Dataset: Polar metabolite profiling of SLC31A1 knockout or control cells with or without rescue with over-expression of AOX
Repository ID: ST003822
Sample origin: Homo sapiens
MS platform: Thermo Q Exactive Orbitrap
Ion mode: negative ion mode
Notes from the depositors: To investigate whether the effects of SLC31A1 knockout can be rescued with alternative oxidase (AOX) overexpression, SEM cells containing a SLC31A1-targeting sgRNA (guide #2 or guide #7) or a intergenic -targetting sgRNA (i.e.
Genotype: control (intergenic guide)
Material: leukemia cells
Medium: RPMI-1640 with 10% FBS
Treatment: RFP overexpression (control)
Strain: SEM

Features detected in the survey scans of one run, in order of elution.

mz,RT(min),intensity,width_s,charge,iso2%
110.970,11.64,3.2e5,18,-,-
617.157,11.64,2.6e5,11,1,12
257.982,11.64,2.4e5,4,-,-
228.997,11.64,2.1e5,5,-,-
273.006,11.64,1.5e5,6,-,-
308.073,11.64,1.1e5,11,-,-
393.049,11.64,1.1e5,12,-,-
170.995,11.64,9.9e4,21,-,-
152.036,11.64,9.4e4,31,-,-
335.008,11.64,8.6e4,6,-,-
452.082,11.64,8.5e4,14,-,-
378.037,11.64,8.2e4,5,-,-
128.007,11.64,7.6e4,8,-,-
186.005,11.67,3.9e5,15,-,-
210.973,11.67,2.3e5,29,-,-
611.113,11.67,1.3e5,15,-,-
143.035,11.67,1.2e5,21,-,-
397.043,11.67,1.1e5,15,-,-
215.978,11.67,1.1e5,11,-,-
272.041,11.67,1.1e5,11,-,-
345.047,11.67,1.0e5,11,-,-
185.987,11.67,9.6e4,12,-,-
479.085,11.67,8.2e4,9,-,-
328.980,11.67,8.0e4,14,-,-
135.945,11.67,7.5e4,9,-,-
87.009,11.69,7.9e5,8,-,-
216.910,11.69,1.5e5,8,-,-
86.025,11.69,1.1e5,11,-,-
304.983,11.69,1.0e5,8,-,-
306.998,11.69,1.0e5,11,-,-
174.041,11.69,9.4e4,21,-,-
118.030,11.69,8.4e4,23,-,-
261.073,11.69,8.4e4,10,-,-
391.020,11.69,7.2e4,6,-,-
513.091,11.72,7.6e5,12,1,-
293.052,11.72,5.1e5,16,1,-
391.033,11.72,4.5e5,24,1,-
197.978,11.72,4.0e5,18,-,-
142.015,11.72,2.7e5,15,-,-
350.042,11.72,2.5e5,9,-,-
308.979,11.72,2.4e5,20,-,-
512.095,11.72,2.2e5,12,-,-
347.027,11.72,2.1e5,17,-,-
390.982,11.72,1.6e5,23,-,-
365.073,11.72,1.4e5,70,-,-
390.037,11.72,1.1e5,23,-,-
459.079,11.72,9.9e4,17,1,-
98.956,11.72,9.8e4,8,-,-
140.036,11.72,8.2e4,6,-,-
465.070,11.72,7.5e4,15,-,-
409.064,11.72,7.2e4,6,-,-
166.055,11.72,7.1e4,17,-,-
217.036,11.74,5.6e5,18,-,-
216.015,11.74,5.5e5,15,-,-
124.017,11.74,3.8e5,14,-,-
123.009,11.74,2.3e5,31,-,-
251.962,11.74,1.4e5,11,-,-
300.037,11.74,1.3e5,18,-,-
211.002,11.74,1.3e5,9,-,-
169.014,11.74,1.2e5,18,-,-
467.068,11.74,1.1e5,17,-,-
129.092,11.74,9.6e4,17,-,-
159.030,11.74,8.6e4,14,-,-
493.084,11.74,8.5e4,14,-,-
242.176,11.74,7.2e4,5,-,-
351.039,11.77,9.5e5,12,1,-
87.009,11.77,7.7e5,17,-,-
365.037,11.77,4.0e5,15,-,-
153.990,11.77,3.7e5,8,-,-
125.025,11.77,3.3e5,17,-,-
233.031,11.77,2.7e5,15,-,-
198.062,11.77,2.7e5,8,-,-
511.075,11.77,2.1e5,13,-,-
237.025,11.77,1.7e5,14,-,-
479.068,11.77,9.0e4,24,1,-
379.070,11.77,8.8e4,12,-,-
539.985,11.77,8.4e4,11,-,-
333.028,11.77,7.8e4,14,-,-
313.005,11.79,6.1e5,44,-,-
482.962,11.79,5.9e5,14,1,-
261.025,11.79,1.9e5,14,-,-
362.052,11.79,1.4e5,12,-,-
215.020,11.79,9.7e4,9,-,-
463.987,11.79,8.1e4,11,1,-
320.063,11.79,7.3e4,14,-,-
197.977,11.82,1.2e6,11,-,-
439.054,11.82,5.1e5,12,1,14
318.047,11.82,2.6e5,24,-,-
153.945,11.82,2.2e5,6,-,-
438.058,11.82,1.8e5,8,-,-
504.931,11.82,1.8e5,13,-,-
143.072,11.82,1.1e5,72,-,-
164.035,11.82,9.2e4,11,-,-
264.161,11.82,7.7e4,5,-,-
154.003,11.85,6.8e5,17,-,-
244.047,11.85,5.0e5,13,-,-
212.990,11.85,2.1e5,20,-,-
111.020,11.85,2.1e5,263,-,-
115.077,11.85,1.7e5,110,-,-
167.989,11.85,1.6e5,6,-,-
444.023,11.85,1.1e5,12,1,-
229.036,11.85,9.8e4,18,-,-
289.057,11.85,9.4e4,5,-,-
107.996,11.85,8.3e4,6,-,-
256.046,11.85,7.3e4,6,-,-
135.986,11.87,9.9e5,17,-,-
154.997,11.87,9.0e5,18,-,-
197.914,11.87,5.9e5,14,-,-
153.947,11.87,4.5e5,11,-,-
138.986,11.87,4.1e5,15,-,-
449.076,11.87,3.3e5,20,-,-
143.108,11.87,3.2e5,433,-,-
96.004,11.87,2.6e5,15,-,-
351.058,11.87,2.5e5,17,-,-
197.957,11.87,1.8e5,11,-,-
277.020,11.87,1.3e5,12,-,-
229.959,11.87,1.3e5,32,-,-
448.079,11.87,1.3e5,19,-,-
290.968,11.87,1.1e5,11,-,-
441.090,11.87,1.0e5,8,-,-
408.060,11.87,1.0e5,9,-,-
171.067,11.87,1.0e5,88,-,-
241.036,11.87,1.0e5,6,-,-
406.044,11.87,8.3e4,5,-,-
227.021,11.87,7.8e4,8,-,-
449.093,11.87,7.4e4,11,-,-
136.994,11.90,1.6e6,17,-,-
125.007,11.90,9.5e5,18,-,-
110.991,11.90,9.1e5,17,-,-
139.994,11.90,3.4e5,14,-,-
164.018,11.90,2.2e5,15,-,-
153.031,11.90,1.4e5,29,-,-
126.986,11.90,1.4e5,15,-,-
309.965,11.90,1.4e5,11,-,-
419.085,11.90,1.1e5,20,-,-
625.111,11.90,9.0e4,37,-,-
336.065,11.90,9.0e4,59,-,-
411.079,11.90,8.7e4,5,-,-
296.026,11.90,7.6e4,8,-,-
413.095,11.92,7.2e4,23,-,-
198.986,11.92,1.1e6,20,-,-
151.994,11.92,9.7e5,18,-,-
107.991,11.92,3.7e5,17,-,-
154.047,11.92,3.6e5,9,-,-
154.994,11.92,3.2e5,20,-,-
219.969,11.92,2.1e5,21,-,-
193.024,11.92,1.6e5,11,-,-
507.101,11.92,1.2e5,17,-,-
553.106,11.92,8.9e4,18,-,-
359.062,11.92,8.3e4,8,-,-
509.081,11.92,8.3e4,5,-,-
198.062,11.95,8.0e5,9,-,-
226.018,11.95,6.3e5,66,-,-
421.063,11.95,4.5e5,17,1,-
98.490,11.95,3.0e5,15,-,-
154.985,11.95,2.9e5,17,-,-
166.015,11.95,2.1e5,94,-,-
109.007,11.95,1.8e5,14,-,-
171.103,11.95,1.6e5,358,-,-
583.118,11.95,1.5e5,16,-,-
236.998,11.95,1.4e5,6,-,-
294.994,11.95,1.3e5,11,-,-
167.989,11.95,1.2e5,9,-,-
503.982,11.95,1.1e5,22,1,-
408.088,11.95,8.9e4,12,-,-
609.100,11.95,8.6e4,5,-,-
140.035,11.95,7.9e4,11,-,-
86.025,11.95,7.9e4,8,-,-
360.030,11.95,7.9e4,15,-,-
353.073,11.95,7.3e4,9,-,-
338.990,11.97,3.8e5,18,-,-
168.984,11.97,3.4e5,20,-,-
161.036,11.97,1.9e5,21,-,-
491.105,11.97,1.5e5,8,-,-
150.002,11.97,1.3e5,11,-,-
439.074,11.97,1.2e5,4,-,-
233.155,11.97,1.0e5,5,-,-
377.053,11.97,9.7e4,9,-,-
243.015,11.97,8.2e4,5,-,-
107.996,11.97,7.8e4,9,-,-
273.062,11.97,7.5e4,5,-,-
321.047,12.00,4.6e5,19,1,-
153.944,12.00,2.3e5,8,-,-
185.009,12.00,1.9e5,21,-,-
495.080,12.00,1.7e5,14,-,-
278.060,12.00,9.7e4,6,-,-
497.079,12.00,9.5e4,49,-,-
137.997,12.00,8.5e4,8,-,-
539.126,12.00,7.1e4,24,-,-
197.997,12.02,9.5e5,9,-,-
469.084,12.02,2.8e5,19,1,-
203.020,12.02,1.5e5,14,-,-
142.015,12.02,1.1e5,80,-,-
257.982,12.02,1.1e5,3,-,-
239.060,12.02,7.2e4,6,-,-
359.026,12.04,5.7e5,18,-,-
453.090,12.05,8.3e5,52,1,-
247.010,12.05,6.3e5,11,1,-
335.063,12.05,4.2e5,86,-,-
112.988,12.05,3.4e5,216,-,-
